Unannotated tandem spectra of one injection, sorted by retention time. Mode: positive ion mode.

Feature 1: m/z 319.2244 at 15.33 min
56.9591 <836> 67.0280 <224> 69.0030 <242> 71.0191 <1000> 81.0900 <412> 83.0580 <192> 84.9530 <577> 89.0441 <775> 95.1281 <585> 99.0330 <756>
104.9630 <197> 113.1260 <192> 121.0260 <528> 123.0540 <639> 133.0541 <269> 135.0300 <350> 137.1220 <406> 147.1030 <189> 149.0150 <580> 151.0270 <427>
161.0590 <237> 163.2110 <313> 177.1260 <269> 207.1450 <269> 209.2250 <226> 213.0170 <331> 259.2150 <489> 301.2600 <793>

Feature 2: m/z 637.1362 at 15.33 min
99.0891 <1000> 117.0330 <56> 142.0690 <316> 442.7301 <42> 525.2770 <68> 579.3660 <41> 581.2390 <127> 619.2630 <64>

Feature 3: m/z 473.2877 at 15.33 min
71.0180 <194> 85.1030 <221> 87.0590 <141> 102.9550 <532> 104.0630 <217> 105.1460 <174> 109.0980 <143> 119.0190 <212> 121.0460 <252> 123.1530 <137>
127.1040 <530> 128.1070 <187> 133.0330 <124> 165.0230 <156> 184.0881 <188> 196.9780 <127> 198.9361 <135> 209.1640 <155> 272.2180 <225> 291.0380 <152>
305.0481 <131> 315.0830 <377> 329.1810 <142> 347.0990 <184> 361.2250 <1000> 394.9330 <141> 417.2040 <944> 455.2700 <453>

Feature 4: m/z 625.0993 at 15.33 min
61.9960 <248> 73.0331 <107> 86.0731 <130> 87.0511 <218> 104.0120 <95> 148.8951 <346> 149.9070 <140> 167.1770 <244> 183.9940 <83> 221.0410 <667>
222.0200 <391> 225.1570 <824> 226.0630 <406> 227.0660 <161> 227.7880 <82> 239.1170 <1000> 240.0330 <587> 281.9850 <76> 294.9731 <302> 295.3190 <172>
296.2010 <480> 299.0770 <192> 300.0930 <149> 313.0020 <216> 369.0850 <211> 370.0380 <349> 522.0161 <158> 607.9440 <87>

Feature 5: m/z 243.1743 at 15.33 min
42.9030 <98> 54.9971 <69> 56.9761 <1000> 58.0360 <313> 71.0451 <440> 72.0240 <208> 81.0180 <51> 85.1121 <253> 86.0561 <119> 95.0490 <43>
102.0700 <131> 113.1070 <41> 123.0321 <61> 131.1150 <43> 145.1480 <58> 159.0610 <80> 169.1470 <62> 173.0280 <51> 187.2010 <60> 201.0600 <69>
225.1931 <71>

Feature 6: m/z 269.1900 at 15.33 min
54.9690 <398> 56.9510 <176> 67.0061 <64> 68.9991 <168> 70.9900 <56> 81.0790 <127> 85.0341 <63> 93.0210 <49> 95.0660 <143> 97.0780 <95>
99.1320 <1000> 107.1150 <73> 109.1300 <129> 111.1240 <53> 123.1220 <65> 135.1580 <54> 137.1450 <41> 149.0501 <49> 199.1110 <43> 209.0880 <89>
213.1331 <87> 226.9821 <45> 251.1420 <61>

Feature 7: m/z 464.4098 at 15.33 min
62.0111 <38> 102.0750 <38> 307.3370 <140> 324.2661 <145> 360.9700 <56> 364.3420 <819> 464.4030 <1000>

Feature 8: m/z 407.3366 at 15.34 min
56.9531 <464> 58.9370 <51> 68.8800 <140> 71.0860 <485> 83.0910 <179> 85.0661 <468> 89.0480 <1000> 97.0900 <121> 111.0500 <96> 112.9881 <90>
121.1090 <94> 123.0270 <99> 133.0820 <673> 137.1350 <69> 148.9960 <313> 151.0100 <77> 165.0231 <53> 177.0620 <114> 239.0850 <215> 305.3330 <53>
321.1270 <54> 347.1010 <65> 349.0951 <64> 351.1170 <118> 361.1911 <92> 365.2150 <51> 371.2040 <64> 389.2141 <213>

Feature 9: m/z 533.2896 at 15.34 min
119.1121 <1000> 133.0980 <140> 221.0340 <60> 237.1100 <239> 239.0580 <92> 298.9940 <49>

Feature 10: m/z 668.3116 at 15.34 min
119.0280 <53> 147.0960 <42> 184.0520 <103> 203.0390 <75> 242.2540 <656> 445.0880 <50> 521.2371 <124> 539.0630 <61> 577.1951 <525> 595.2400 <586>
633.3491 <478> 651.3521 <1000>

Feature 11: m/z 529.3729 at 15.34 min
71.0361 <123> 86.1200 <66> 87.0140 <51> 88.0330 <89> 88.9800 <449> 102.0861 <66> 121.0750 <198> 133.1140 <413> 135.1240 <49> 147.0921 <71>
165.0500 <167> 177.0560 <74> 184.0701 <1000> 209.1320 <75> 247.1690 <206> 291.1850 <257> 388.3780 <40> 511.5060 <127>

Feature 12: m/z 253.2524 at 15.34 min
54.9761 <291> 56.9581 <1000> 67.0030 <329> 69.0841 <452> 70.9930 <580> 81.0181 <725> 83.0780 <306> 85.0640 <406> 95.0910 <966> 97.0260 <268>
99.0410 <421> 107.1160 <145> 109.1300 <596> 118.9910 <149> 123.1440 <453> 133.0690 <148> 135.0020 <110> 137.1021 <264> 141.1580 <424> 147.0650 <166>
155.0930 <290> 169.0230 <131> 179.0650 <188> 197.1700 <571> 207.1030 <139> 211.0921 <306> 225.2341 <444> 235.1280 <304>

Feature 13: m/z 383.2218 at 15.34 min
56.9901 <136> 95.1071 <46> 197.1100 <41> 213.1360 <56> 242.2650 <332> 327.1740 <1000> 327.6781 <54> 365.2680 <61>

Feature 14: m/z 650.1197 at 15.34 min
66.9811 <104> 68.9650 <44> 69.9770 <49> 83.0711 <365> 93.0831 <347> 96.9930 <48> 98.0910 <211> 110.0841 <419> 111.0520 <681> 125.1020 <81>
126.0660 <292> 128.1220 <1000> 136.0801 <72> 137.1180 <42> 146.0390 <250> 154.0141 <770> 168.0800 <47> 172.1100 <678> 184.1010 <82> 186.0360 <59>
489.9570 <84> 522.3140 <57> 614.1951 <339> 632.1390 <252>

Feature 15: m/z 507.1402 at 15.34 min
104.0590 <79> 123.0551 <751> 124.1011 <245> 184.1080 <1000> 367.3050 <139> 412.0861 <96> 412.4710 <44> 490.3600 <69>

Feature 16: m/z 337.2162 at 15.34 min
54.9781 <378> 56.9650 <439> 67.0520 <819> 69.0540 <668> 79.0351 <222> 81.0350 <1000> 83.0900 <435> 85.0950 <108> 91.0711 <109> 93.1161 <429>
95.1121 <988> 97.1350 <334> 105.0950 <138> 107.1261 <294> 109.0970 <490> 111.0521 <127> 119.1251 <140> 121.0940 <248> 123.0890 <267> 133.0890 <161>
135.0800 <217> 137.1000 <163> 147.1290 <149> 149.0860 <180> 161.0970 <118> 263.1660 <114> 281.1341 <644> 319.2670 <111>

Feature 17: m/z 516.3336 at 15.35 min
71.0331 <47> 85.0620 <73> 86.0120 <68> 89.0180 <53> 102.1001 <711> 103.0250 <101> 104.1011 <597> 119.0311 <240> 133.1361 <53> 135.0190 <58>
146.8880 <101> 165.0890 <41> 183.9890 <49> 247.0830 <48> 291.2430 <82> 311.2000 <59> 455.1430 <51> 457.2501 <1000> 473.1310 <112> 516.3331 <415>

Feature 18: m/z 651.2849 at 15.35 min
93.0940 <92> 98.0160 <73> 110.1130 <104> 111.1470 <206> 112.0291 <79> 119.0680 <232> 126.0191 <92> 128.1111 <207> 129.0720 <136> 147.0860 <207>
154.0620 <140> 155.0960 <89> 172.0000 <93> 173.1150 <80> 184.0870 <71> 239.0470 <65> 369.2170 <75> 389.0870 <107> 445.1651 <146> 521.1050 <440>
525.1350 <108> 539.1411 <238> 577.3041 <853> 581.2300 <113> 595.2570 <855> 615.1290 <180> 633.3010 <1000> 633.7540 <74>

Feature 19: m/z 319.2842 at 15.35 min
54.9180 <131> 56.9500 <1000> 67.0440 <150> 71.0840 <821> 81.0301 <225> 89.0390 <680> 93.1151 <200> 95.1080 <301> 97.0590 <166> 99.1150 <161>
105.1050 <177> 107.0250 <144> 109.0740 <381> 120.9820 <355> 123.0980 <268> 135.0940 <116> 137.0160 <124> 149.0640 <271> 151.0851 <274> 175.0610 <139>
177.1121 <130> 203.0450 <109> 217.2550 <116> 245.1921 <156> 259.1051 <212> 263.1251 <145> 273.1530 <151> 301.2320 <566>

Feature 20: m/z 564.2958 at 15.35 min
61.9010 <47> 88.9680 <52> 104.1240 <216> 119.0891 <1000> 123.0971 <57> 129.0630 <59> 133.1200 <354> 184.0100 <82> 242.2640 <186> 263.2400 <57>
279.1060 <180> 413.1100 <67> 461.2141 <112> 546.3460 <61>

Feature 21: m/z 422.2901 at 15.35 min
56.9730 <419> 70.9721 <804> 74.0940 <68> 80.9910 <83> 82.9950 <106> 85.0591 <550> 88.9781 <144> 99.0951 <66> 102.0370 <53> 109.0591 <389>
123.0771 <75> 127.1150 <1000> 133.0500 <51> 133.9950 <48> 135.0930 <61> 148.9680 <761> 150.9950 <73> 173.1190 <57> 179.0440 <89> 184.0590 <49>
243.0080 <59> 298.2260 <72> 348.0150 <54> 363.3100 <76> 366.1470 <80> 376.0520 <50> 376.3560 <47> 404.3770 <160>

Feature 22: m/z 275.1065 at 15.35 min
57.0141 <299> 70.9900 <163> 80.9841 <190> 85.0840 <161> 93.0730 <134> 95.1030 <371> 97.0201 <129> 105.1141 <1000> 107.0620 <262> 109.1430 <430>
119.1270 <115> 121.0400 <280> 123.1661 <209> 133.1341 <118> 135.0691 <294> 137.0230 <129> 147.0050 <195> 149.1310 <346> 158.9840 <144> 161.0540 <164>
172.9810 <185> 175.1250 <141> 197.1630 <635> 201.0670 <323> 215.1190 <183> 217.1730 <137> 229.1940 <129> 257.2220 <978>

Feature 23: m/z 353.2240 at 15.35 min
56.9640 <87> 69.0140 <47> 81.0331 <48> 83.0670 <115> 94.9990 <63> 99.0760 <68> 109.0630 <41> 121.1160 <87> 123.1181 <41> 165.0800 <95>
241.1060 <245> 297.1690 <1000> 335.3060 <56>

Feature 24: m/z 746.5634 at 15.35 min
70.9781 <298> 83.0310 <58> 85.0480 <282> 87.0571 <157> 89.0640 <1000> 99.0720 <77> 111.0230 <44> 116.9990 <91> 125.0860 <46> 133.1010 <825>
177.0840 <297> 184.0730 <690> 221.1390 <98>

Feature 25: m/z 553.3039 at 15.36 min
89.0101 <78> 104.1320 <130> 105.1030 <57> 133.1190 <43> 166.9880 <43> 174.1790 <57> 184.0020 <151> 221.0050 <46> 222.0231 <71> 223.0880 <57>
224.1300 <45> 225.1410 <53> 226.9980 <42> 239.0900 <147> 240.1080 <86> 241.2140 <77> 241.9661 <51> 242.3060 <52> 271.2340 <63> 286.1481 <144>
384.9810 <63> 426.6841 <65> 445.2660 <495> 460.3231 <1000> 535.3220 <57>

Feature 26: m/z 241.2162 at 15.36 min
54.9451 <762> 56.9711 <843> 67.0210 <211> 68.9880 <815> 70.9800 <281> 81.0230 <339> 83.1020 <880> 95.0450 <409> 97.0860 <446> 105.0440 <294>
107.0440 <135> 109.0810 <330> 111.1250 <311> 121.0520 <254> 123.1150 <254> 125.0380 <138> 129.1250 <240> 135.1190 <256> 142.9490 <210> 149.0641 <187>
157.0101 <1000> 159.0770 <216> 166.9760 <128> 171.1590 <225> 185.1900 <676> 205.1111 <145> 213.1121 <153> 223.1091 <550>

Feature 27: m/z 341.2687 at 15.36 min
54.9990 <142> 57.0381 <168> 69.0850 <145> 71.0410 <103> 73.0350 <436> 81.0360 <121> 83.0540 <94> 84.9881 <344> 91.0421 <465> 95.0790 <137>
97.0861 <79> 99.0360 <966> 109.0980 <62> 111.1210 <100> 121.1590 <54> 123.0740 <76> 133.0940 <91> 136.9440 <48> 147.0191 <56> 149.0760 <82>
151.1501 <55> 161.1160 <50> 176.9901 <58> 253.1891 <49> 285.2661 <67> 323.2870 <289> 324.9531 <171> 341.2721 <1000>

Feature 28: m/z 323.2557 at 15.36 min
57.0101 <409> 58.9171 <981> 62.0540 <263> 68.9221 <291> 71.0620 <199> 81.0851 <358> 85.0770 <247> 87.0361 <234> 97.0110 <344> 98.9390 <968>
101.0170 <401> 109.0690 <219> 115.1090 <164> 121.1090 <217> 123.1060 <250> 146.9731 <170> 149.0871 <228> 202.0121 <381> 211.9451 <205> 247.1310 <166>
267.1901 <335> 268.0221 <1000> 268.3320 <497> 281.9731 <172> 289.1840 <275> 306.0070 <320> 306.3190 <327> 307.2971 <317>

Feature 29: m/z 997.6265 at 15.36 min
104.0620 <512> 184.1320 <441> 216.2031 <98> 255.2361 <43> 406.9950 <62> 419.3650 <64> 461.1160 <80> 502.2010 <118> 502.5310 <160> 520.3290 <1000>
521.3800 <74> 525.5210 <46> 571.5190 <53> 667.8201 <48> 705.1851 <57> 789.1950 <49> 796.0820 <46> 951.5681 <41>

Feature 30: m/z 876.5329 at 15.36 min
110.9820 <102> 128.9751 <88> 183.0370 <71> 201.1210 <788> 255.0981 <67> 273.1530 <109> 313.2531 <715> 401.1641 <1000> 513.3550 <148> 601.3350 <183>
713.4771 <95>

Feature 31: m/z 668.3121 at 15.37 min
123.0920 <78> 183.8970 <81> 227.1390 <127> 242.2090 <1000> 270.9900 <85> 283.0020 <142> 283.3121 <57> 290.3470 <58> 327.0750 <512> 383.2090 <238>
501.2071 <105> 509.2020 <156> 539.1620 <53> 557.1500 <545> 565.1080 <105> 565.4740 <124> 578.2941 <170> 581.0811 <63> 595.0560 <58> 596.3060 <233>
598.4811 <52> 613.2811 <567> 621.4791 <76> 623.1810 <128> 634.3640 <206> 650.9141 <52> 652.1230 <260> 652.4520 <237>

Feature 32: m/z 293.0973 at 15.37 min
56.9691 <105> 58.9780 <47> 69.0170 <67> 71.0840 <47> 81.0421 <136> 94.9721 <180> 97.0770 <51> 101.0260 <304> 107.0970 <61> 109.0810 <171>
111.0560 <59> 121.0480 <86> 123.0461 <1000> 135.0470 <120> 137.1021 <64> 149.0240 <209> 151.1340 <78> 161.0570 <47> 163.0170 <52> 164.9491 <71>
187.0951 <44> 196.9560 <142> 201.1201 <81> 202.0640 <51> 237.1040 <67> 247.2930 <46> 257.2100 <220> 275.2260 <148>

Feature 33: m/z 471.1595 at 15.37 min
70.9991 <46> 74.0611 <130> 80.9840 <44> 83.0990 <41> 88.9310 <93> 95.0880 <77> 102.0280 <118> 105.0490 <1000> 119.0291 <51> 123.1340 <68>
133.0110 <82> 135.0281 <43> 149.1870 <69> 197.1390 <43> 280.0240 <41> 315.0040 <62> 315.3470 <74> 345.1740 <124> 358.7161 <69> 386.9940 <46>
393.1910 <894> 418.3541 <44> 453.1740 <62>

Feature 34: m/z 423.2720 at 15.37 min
57.0541 <359> 68.9710 <125> 71.0551 <515> 83.0380 <126> 85.0031 <338> 95.0310 <293> 109.0421 <203> 113.1190 <879> 113.9820 <321> 125.0280 <152>
127.0600 <284> 133.0570 <159> 135.0570 <194> 149.9490 <146> 263.0730 <123> 265.2681 <133> 285.0351 <131> 303.1501 <279> 311.1710 <123> 321.2630 <174>
349.2530 <120> 363.2730 <1000> 365.1710 <126> 367.1860 <124> 377.1771 <174> 379.1360 <123> 387.1570 <173> 405.3240 <408>

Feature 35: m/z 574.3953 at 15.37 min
72.9790 <1000> 85.0330 <304> 87.0651 <122> 89.0041 <763> 90.0280 <152> 103.1380 <299> 117.0950 <180> 119.1380 <548> 120.1080 <263> 123.0971 <139>
133.0750 <700> 147.0850 <150> 161.0710 <230> 164.9080 <303> 177.0520 <157> 205.0860 <120> 209.0211 <193> 210.1461 <129> 235.0441 <142> 247.1980 <403>
248.2300 <421> 291.1440 <248> 292.1140 <376> 336.2780 <132> 403.1411 <161> 404.2031 <363> 530.3980 <341> 557.3640 <263>

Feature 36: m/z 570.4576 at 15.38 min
71.0421 <78> 85.1151 <45> 89.0601 <168> 104.0770 <354> 133.0710 <193> 177.1131 <62> 183.9940 <1000> 552.4140 <76> 553.4460 <53>

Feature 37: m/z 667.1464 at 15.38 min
69.0671 <41> 81.0690 <43> 83.0820 <231> 93.0490 <167> 98.1010 <80> 111.0890 <423> 123.1570 <49> 126.0930 <230> 128.1440 <1000> 136.0630 <49>
146.1180 <249> 154.0080 <795> 172.1050 <694> 184.0180 <167> 189.9921 <45> 287.3571 <41> 345.2160 <47> 358.6741 <56> 359.2300 <81> 421.0570 <52>
489.5601 <44> 522.3931 <41> 614.0161 <349> 631.3410 <57> 632.0941 <572> 632.7870 <53> 649.5180 <52>

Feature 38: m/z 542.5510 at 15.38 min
86.1080 <76> 104.0981 <610> 146.9330 <72> 242.2661 <93> 337.3100 <47> 483.2880 <1000>

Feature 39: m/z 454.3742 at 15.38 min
56.9550 <408> 71.0260 <490> 83.0351 <189> 85.0450 <438> 89.0881 <1000> 94.9980 <146> 100.0350 <261> 101.0790 <211> 103.1060 <134> 104.0920 <651>
123.0610 <259> 133.1201 <723> 141.0970 <221> 142.0370 <258> 148.8320 <298> 176.9670 <231> 184.0421 <575> 195.0050 <176> 198.1531 <139> 242.2950 <260>
264.0970 <142> 283.1640 <267> 313.2470 <356> 394.2120 <148> 401.4650 <317> 419.3500 <140> 436.1850 <376> 437.3311 <256>

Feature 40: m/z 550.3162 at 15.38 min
72.9830 <94> 86.1190 <107> 88.0881 <166> 104.0760 <1000> 119.0780 <96> 148.9740 <195> 151.0620 <87> 167.0470 <213> 184.0320 <940> 221.1310 <512>
222.1160 <215> 223.0900 <434> 224.9610 <408> 225.9881 <135> 227.0320 <253> 239.0961 <731> 240.1040 <260> 240.9730 <497> 295.0070 <152> 297.1211 <172>
298.9970 <279> 299.9810 <120> 300.9280 <245> 355.0670 <106> 368.9910 <101> 371.1980 <237> 493.3690 <87> 534.3121 <212>

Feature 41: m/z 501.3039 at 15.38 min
97.1090 <59> 121.0470 <46> 243.0090 <83> 338.3151 <91> 343.2130 <147> 359.1950 <75> 440.2430 <180> 457.2230 <110> 458.2550 <1000>

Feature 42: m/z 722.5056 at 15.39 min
70.9530 <74> 85.1050 <81> 87.0330 <149> 89.0330 <437> 115.0541 <44> 133.0640 <347> 147.0290 <47> 149.0541 <57> 161.0350 <51> 167.0521 <49>
174.9430 <44> 177.1451 <141> 184.0740 <1000> 185.0521 <110> 242.1370 <69> 247.3100 <102> 291.1610 <161> 297.9111 <44> 309.0681 <44> 323.3540 <49>
335.3430 <93> 421.3520 <41> 452.2920 <65> 577.4700 <58> 651.6840 <47> 704.4840 <67> 705.4250 <113>

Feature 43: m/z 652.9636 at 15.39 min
225.0410 <107> 311.1790 <241> 356.8611 <423> 384.3550 <109> 384.7870 <304> 399.6530 <209> 400.8510 <172> 426.7931 <258> 441.8280 <223> 468.8461 <489>
469.2640 <163> 483.5251 <120> 483.8980 <189> 484.7991 <186> 485.2140 <157> 510.6070 <145> 510.9850 <473> 514.8370 <194> 523.1750 <173> 525.9280 <876>
541.0450 <285> 552.9270 <1000> 553.3911 <439> 557.7760 <146> 579.3500 <362> 584.8810 <270> 597.2921 <197> 635.3430 <289>

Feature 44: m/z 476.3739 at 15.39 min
73.0380 <149> 84.9800 <103> 91.0280 <82> 95.1240 <57> 149.0811 <628> 158.9700 <52> 167.0320 <420> 221.0791 <693> 225.0011 <761> 227.0621 <136>
239.0081 <1000> 281.0700 <182> 284.8730 <48> 295.1570 <710> 299.0381 <796> 313.0951 <136> 355.0040 <110> 369.1140 <713> 381.2531 <49>

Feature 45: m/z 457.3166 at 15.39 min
56.9010 <137> 66.9741 <148> 71.0220 <161> 81.0421 <310> 83.0640 <142> 97.0591 <159> 102.0970 <130> 109.1130 <266> 117.0510 <941> 119.1201 <191>
121.0670 <224> 123.0840 <301> 133.0401 <157> 135.0921 <114> 137.1020 <127> 147.0930 <146> 149.1210 <120> 159.0530 <146> 165.0941 <149> 194.9271 <124>
245.1380 <253> 263.1470 <153> 331.0500 <125> 337.2701 <1000> 377.2010 <116> 379.3720 <428> 397.2730 <169> 439.2290 <289>

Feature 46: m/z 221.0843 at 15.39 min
55.0280 <85> 56.9410 <101> 69.0130 <184> 73.0181 <163> 75.1030 <82> 81.1090 <67> 83.0540 <102> 91.0900 <137> 93.0340 <119> 95.1161 <90>
107.0530 <57> 109.0670 <61> 111.0230 <67> 121.0890 <87> 123.0330 <41> 125.0841 <46> 135.0880 <51> 139.0531 <67> 149.0871 <1000> 153.0320 <41>
163.0610 <50> 177.0050 <69> 181.1020 <50> 195.1380 <43> 208.9780 <78>

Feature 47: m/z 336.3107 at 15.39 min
56.9631 <336> 69.0661 <71> 81.0190 <76> 83.1190 <115> 85.0751 <282> 89.0520 <854> 95.0490 <59> 97.0590 <54> 107.0380 <61> 109.1230 <64>
121.0281 <77> 123.0960 <42> 133.0910 <227> 135.0590 <51> 137.0690 <54> 149.0580 <41> 151.0480 <1000> 248.0981 <45> 259.2330 <44> 280.0600 <81>
318.2750 <67> 319.2890 <114>

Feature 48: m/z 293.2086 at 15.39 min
56.9920 <77> 58.9610 <49> 69.0010 <45> 70.9981 <57> 81.0031 <90> 83.0390 <58> 85.0131 <70> 95.0051 <116> 97.0460 <54> 101.0861 <299>
107.1340 <54> 121.1211 <108> 122.9980 <1000> 135.1230 <94> 137.0641 <61> 147.0970 <52> 149.0480 <201> 151.0281 <57> 161.1200 <53> 163.0591 <55>
175.0631 <54> 187.2260 <46> 197.0680 <138> 201.1300 <90> 237.0140 <81> 247.1440 <52> 257.1511 <173> 275.2650 <186>

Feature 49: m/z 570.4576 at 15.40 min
71.0660 <80> 85.0641 <44> 89.0340 <197> 104.1130 <286> 133.1151 <180> 134.0461 <41> 177.0770 <56> 184.0120 <1000> 185.0771 <229> 553.4330 <89>
554.4230 <65>

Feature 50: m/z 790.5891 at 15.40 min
71.0910 <203> 83.0520 <52> 85.1100 <284> 89.0920 <1000> 97.1050 <40> 113.0971 <81> 117.1210 <165> 119.0281 <70> 125.1450 <71> 133.0880 <966>
161.1000 <70> 177.0020 <214> 184.1711 <146> 206.8580 <53> 220.9100 <66> 242.3071 <198> 271.0470 <41> 315.3340 <60> 328.1930 <50> 377.6640 <43>
385.3741 <63> 406.6990 <69> 533.4470 <62> 585.5621 <43> 597.2490 <49>

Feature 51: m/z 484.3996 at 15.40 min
80.9760 <54> 85.0740 <49> 86.0991 <50> 88.1180 <1000> 89.0051 <95> 95.0890 <49> 102.0950 <143> 104.1191 <265> 105.1290 <93> 123.1151 <151>
133.0600 <87> 146.8961 <145> 184.0960 <382> 184.9680 <131> 186.0410 <71> 202.1450 <143> 216.1610 <82> 242.1900 <102> 284.0860 <54> 285.1960 <123>
285.7010 <42> 335.0610 <46> 392.3491 <71> 412.8810 <48> 413.1980 <63> 431.3010 <109>

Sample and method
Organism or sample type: Homo sapiens
MS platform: Orbitrap Eclipse
Sample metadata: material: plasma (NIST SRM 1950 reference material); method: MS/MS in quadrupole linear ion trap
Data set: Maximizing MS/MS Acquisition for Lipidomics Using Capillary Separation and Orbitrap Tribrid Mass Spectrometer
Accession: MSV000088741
